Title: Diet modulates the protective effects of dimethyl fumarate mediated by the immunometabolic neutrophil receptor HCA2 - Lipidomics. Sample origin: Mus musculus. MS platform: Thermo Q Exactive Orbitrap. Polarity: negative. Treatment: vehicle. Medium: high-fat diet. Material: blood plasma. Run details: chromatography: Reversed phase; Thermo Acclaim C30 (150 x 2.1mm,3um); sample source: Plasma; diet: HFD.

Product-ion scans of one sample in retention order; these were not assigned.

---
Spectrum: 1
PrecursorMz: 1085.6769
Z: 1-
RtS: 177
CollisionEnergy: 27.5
mzs: [91.9758, 145.0279, 224.0690, 255.2334, 277.7284, 305.2489, 305.2834, 480.3094, 530.3239, 585.1078, 935.6000, 953.5215]
intensities: [118, 45, 57, 1000, 52, 796, 39, 446, 535, 57, 58, 56]

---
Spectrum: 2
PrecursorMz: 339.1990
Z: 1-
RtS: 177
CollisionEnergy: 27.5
mzs: [91.9745, 183.0133, 327.4001, 339.2001]
intensities: [16, 16, 6, 1000]

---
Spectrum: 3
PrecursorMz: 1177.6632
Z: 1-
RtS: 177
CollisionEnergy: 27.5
mzs: [86.9070, 91.9739, 112.9870, 857.2159]
intensities: [151, 209, 1000, 187]

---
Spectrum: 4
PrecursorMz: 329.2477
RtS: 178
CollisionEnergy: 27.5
mzs: [90.0727, 91.9744, 93.0503, 96.9937, 117.8346, 155.0169, 173.0823, 175.0211, 231.0130]
intensities: [465, 1000, 532, 698, 458, 520, 468, 515, 821]

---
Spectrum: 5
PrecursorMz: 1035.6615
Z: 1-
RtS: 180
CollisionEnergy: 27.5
mzs: [91.9779, 224.0700, 255.2333, 480.3095, 480.3810]
intensities: [29, 41, 1000, 778, 23]

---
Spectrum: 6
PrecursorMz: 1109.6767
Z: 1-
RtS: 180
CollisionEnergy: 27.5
mzs: [87.0840, 91.9741, 98.1306, 224.0693, 255.2339, 329.2482, 480.3078, 521.7861, 554.3241]
intensities: [88, 579, 88, 166, 1000, 549, 712, 101, 725]

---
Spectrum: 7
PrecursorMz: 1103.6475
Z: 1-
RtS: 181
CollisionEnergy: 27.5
mzs: [91.9722, 91.9787, 112.9870, 182.7883, 255.2339, 277.1385, 297.9712, 423.6668, 480.3104]
intensities: [138, 131, 1000, 51, 212, 43, 53, 53, 143]

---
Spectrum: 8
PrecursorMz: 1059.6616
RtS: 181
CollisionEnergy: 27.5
mzs: [90.1096, 91.9734, 168.8699, 199.1123, 220.2039, 255.2328, 279.2326, 480.3092, 504.3089, 901.6171, 912.0068]
intensities: [209, 982, 217, 193, 226, 1000, 945, 621, 838, 229, 320]

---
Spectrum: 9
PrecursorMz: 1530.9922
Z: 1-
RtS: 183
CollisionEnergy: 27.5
mzs: [224.0697, 255.2332, 480.3098]
intensities: [66, 804, 1000]

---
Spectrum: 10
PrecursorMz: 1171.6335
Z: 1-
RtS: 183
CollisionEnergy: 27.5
mzs: [91.9766, 112.9873, 135.9318, 181.0917, 223.2444, 582.8682, 997.9954, 1029.0001]
intensities: [250, 1000, 102, 155, 116, 157, 127, 146]

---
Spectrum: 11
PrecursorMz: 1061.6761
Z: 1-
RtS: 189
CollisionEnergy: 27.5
mzs: [91.9710, 91.9771, 224.0700, 242.0802, 255.2331, 281.2487, 480.3097, 506.3250]
intensities: [32, 112, 70, 51, 573, 1000, 613, 496]

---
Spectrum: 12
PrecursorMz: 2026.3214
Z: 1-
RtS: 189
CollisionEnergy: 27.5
mzs: [224.0698, 255.2333, 256.2366, 480.3100, 481.3137, 540.3295]
intensities: [45, 557, 44, 1000, 131, 34]

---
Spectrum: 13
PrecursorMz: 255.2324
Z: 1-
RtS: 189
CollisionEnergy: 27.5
mzs: [91.9767, 255.2334]
intensities: [7, 1000]

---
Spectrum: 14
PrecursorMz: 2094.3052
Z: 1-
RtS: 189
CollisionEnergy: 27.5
mzs: [195.4286, 215.7950, 216.4795, 255.2334, 282.5713, 480.3084, 602.3840, 765.1872, 814.7481]
intensities: [115, 106, 127, 263, 124, 1000, 161, 176, 177]

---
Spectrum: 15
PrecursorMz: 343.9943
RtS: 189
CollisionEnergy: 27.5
mzs: [73.8765, 91.8968, 91.9741, 95.9446, 103.9214, 161.0187, 189.8720, 201.1200, 256.0150, 300.0056, 343.9973]
intensities: [138, 160, 694, 152, 232, 141, 164, 170, 278, 1000, 612]

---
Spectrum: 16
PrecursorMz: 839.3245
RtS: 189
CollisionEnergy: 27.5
mzs: [91.9781, 112.0703, 138.9947, 284.1967, 338.3954, 628.2342, 650.6951, 787.1099, 830.2252]
intensities: [1000, 328, 349, 359, 332, 459, 486, 383, 421]

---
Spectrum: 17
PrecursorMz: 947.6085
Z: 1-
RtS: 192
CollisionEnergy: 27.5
mzs: [91.9758, 196.0388, 255.2332, 452.2785]
intensities: [184, 60, 1000, 452]

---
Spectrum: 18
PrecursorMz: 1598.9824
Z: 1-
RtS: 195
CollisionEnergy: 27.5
mzs: [112.2085, 122.8456, 129.2810, 130.3869, 189.6315, 241.2635, 307.6575, 329.2698, 424.1432, 447.4831, 678.0706, 773.4177, 925.7701, 1161.9725]
intensities: [423, 451, 528, 435, 661, 739, 709, 757, 787, 1000, 906, 981, 874, 981]

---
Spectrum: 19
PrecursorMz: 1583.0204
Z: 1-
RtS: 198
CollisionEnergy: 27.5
mzs: [110.5564, 150.4185, 164.9548, 167.6766, 202.8932, 213.9263, 255.2338, 281.2488, 367.5875, 443.3482, 480.3113, 506.3255, 545.4160, 821.6898]
intensities: [50, 62, 66, 77, 70, 80, 384, 899, 93, 88, 500, 1000, 121, 125]

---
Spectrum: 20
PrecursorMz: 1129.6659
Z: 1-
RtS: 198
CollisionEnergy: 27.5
mzs: [91.9763, 112.9872, 493.6683, 503.4695, 572.5352, 912.3615]
intensities: [330, 1000, 135, 135, 124, 152]

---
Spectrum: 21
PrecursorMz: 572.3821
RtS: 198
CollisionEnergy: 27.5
mzs: [128.0165, 132.1516, 224.0709, 242.0802, 287.2865, 357.0809, 392.9460, 512.3628]
intensities: [23, 28, 71, 43, 1000, 30, 29, 330]

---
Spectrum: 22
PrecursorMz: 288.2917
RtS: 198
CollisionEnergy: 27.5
mzs: [65.9622, 91.9727, 91.9781, 288.2926]
intensities: [30, 77, 73, 1000]

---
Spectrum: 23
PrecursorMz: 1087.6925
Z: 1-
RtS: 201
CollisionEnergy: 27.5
mzs: [91.9764, 224.0699, 242.0802, 281.2487, 506.3250]
intensities: [69, 76, 26, 980, 1000]

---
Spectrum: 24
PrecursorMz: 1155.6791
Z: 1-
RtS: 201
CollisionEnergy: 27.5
mzs: [91.9745, 112.9871, 281.2493, 506.3279, 639.8096, 1042.2708]
intensities: [176, 1000, 148, 119, 62, 71]

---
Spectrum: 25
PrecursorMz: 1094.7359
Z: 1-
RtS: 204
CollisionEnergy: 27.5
mzs: [86.0325, 91.9762, 281.2502, 288.2935, 348.6994, 506.3293, 513.3693, 678.2356, 857.7187]
intensities: [170, 1000, 328, 440, 198, 313, 512, 207, 208]

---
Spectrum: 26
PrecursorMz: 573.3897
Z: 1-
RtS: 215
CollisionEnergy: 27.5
mzs: [91.9759, 112.9150, 167.8348, 191.0966, 218.0892, 288.2930, 513.3690]
intensities: [281, 95, 98, 87, 94, 1000, 309]

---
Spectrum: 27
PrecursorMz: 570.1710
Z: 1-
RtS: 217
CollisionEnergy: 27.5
mzs: [66.9098, 89.9588, 91.9732, 91.9780, 442.0871, 498.1529, 511.1596, 525.1745, 526.1824, 570.1731]
intensities: [45, 36, 89, 48, 53, 66, 1000, 98, 561, 186]

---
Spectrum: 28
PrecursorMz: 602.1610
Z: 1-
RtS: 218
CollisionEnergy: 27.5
mzs: [53.9149, 71.0274, 91.9734, 91.9782, 142.0082, 153.9829, 286.0274, 326.0498, 408.4331, 511.1581, 526.1816, 570.1725, 602.1631]
intensities: [167, 156, 387, 274, 205, 201, 190, 200, 230, 475, 428, 353, 1000]

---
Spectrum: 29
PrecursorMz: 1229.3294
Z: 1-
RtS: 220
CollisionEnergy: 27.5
mzs: [91.9727, 91.9784, 499.1611, 512.1674, 524.1318, 525.1796, 527.1108, 527.1909, 529.1682, 553.1708, 571.1818, 597.1621, 615.1706, 615.2718, 828.5100]
intensities: [38, 44, 31, 341, 53, 43, 31, 1000, 30, 80, 37, 57, 636, 36, 23]

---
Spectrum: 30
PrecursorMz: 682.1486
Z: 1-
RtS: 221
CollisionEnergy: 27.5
mzs: [52.0591, 81.0938, 89.0252, 91.9731, 121.8431, 404.7301, 511.1626, 525.1741, 526.1884, 598.1313, 602.1663, 624.1447, 626.1566]
intensities: [35, 39, 38, 150, 39, 48, 149, 124, 99, 92, 116, 1000, 52]

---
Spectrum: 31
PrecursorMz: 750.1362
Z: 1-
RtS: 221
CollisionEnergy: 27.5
mzs: [86.0747, 91.9733, 111.0876, 199.1317, 308.8906, 526.1799, 602.1617, 624.1459, 626.1564, 630.1221]
intensities: [40, 110, 46, 53, 44, 56, 106, 1000, 75, 56]

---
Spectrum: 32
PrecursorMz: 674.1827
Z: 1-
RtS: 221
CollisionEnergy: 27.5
mzs: [54.9176, 65.0931, 66.9098, 91.9732, 98.8863, 160.0211, 183.2343, 186.2385, 209.1006, 354.9748, 498.1490, 511.1602, 526.1830, 570.1713, 602.1643, 618.7333]
intensities: [47, 65, 65, 142, 62, 60, 60, 63, 61, 61, 69, 330, 297, 443, 1000, 59]

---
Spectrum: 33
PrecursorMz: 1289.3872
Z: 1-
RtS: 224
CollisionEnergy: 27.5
mzs: [91.9730, 106.9604, 157.8677, 306.3694, 512.1683, 527.1940, 578.1774, 615.1665, 659.1680, 702.5959, 756.6458, 941.9159]
intensities: [371, 151, 172, 179, 386, 835, 171, 1000, 187, 166, 178, 216]

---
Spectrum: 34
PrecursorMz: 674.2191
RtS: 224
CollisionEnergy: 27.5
mzs: [87.1072, 91.9731, 91.9785, 264.7596, 387.2802, 481.4249, 511.1590, 526.1832, 540.1662, 570.1700, 602.1634]
intensities: [51, 112, 118, 61, 64, 67, 200, 219, 80, 421, 1000]

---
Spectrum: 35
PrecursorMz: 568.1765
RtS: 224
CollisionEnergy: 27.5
mzs: [91.9732, 91.9785, 99.0876, 99.0947, 146.8978, 170.9571, 281.2491, 282.2524, 283.2644, 433.3140, 508.3403, 509.1703, 524.1868]
intensities: [95, 78, 50, 47, 49, 43, 82, 48, 1000, 48, 173, 74, 55]

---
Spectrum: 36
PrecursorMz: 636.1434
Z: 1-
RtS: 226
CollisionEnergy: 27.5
mzs: [91.9750, 104.9539, 112.9872, 468.3509, 624.1478]
intensities: [1000, 257, 387, 340, 746]

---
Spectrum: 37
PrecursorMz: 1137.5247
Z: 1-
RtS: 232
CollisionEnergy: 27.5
mzs: [91.9724, 91.9782, 180.0469, 283.2642, 501.9131, 516.3930, 526.1847, 570.1739, 602.1616, 615.7120, 888.7424]
intensities: [182, 151, 104, 360, 79, 103, 125, 417, 1000, 86, 86]

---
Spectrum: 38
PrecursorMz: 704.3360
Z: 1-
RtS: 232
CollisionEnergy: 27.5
mzs: [58.0339, 81.0277, 81.0489, 91.9732, 91.9791, 112.9871, 135.9798, 205.7736, 242.7747, 330.0448, 442.4796]
intensities: [324, 410, 312, 974, 645, 1000, 337, 377, 424, 376, 377]

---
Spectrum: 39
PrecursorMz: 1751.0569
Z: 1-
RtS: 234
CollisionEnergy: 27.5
mzs: [202.4177, 232.1582, 238.0690, 442.0759, 982.3362, 1025.7498]
intensities: [649, 508, 509, 760, 946, 1000]

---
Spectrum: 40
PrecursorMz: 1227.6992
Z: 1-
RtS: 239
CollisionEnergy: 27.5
mzs: [91.9747, 112.9871, 113.9670, 172.9198, 227.1571, 1101.5521]
intensities: [204, 1000, 59, 63, 62, 67]
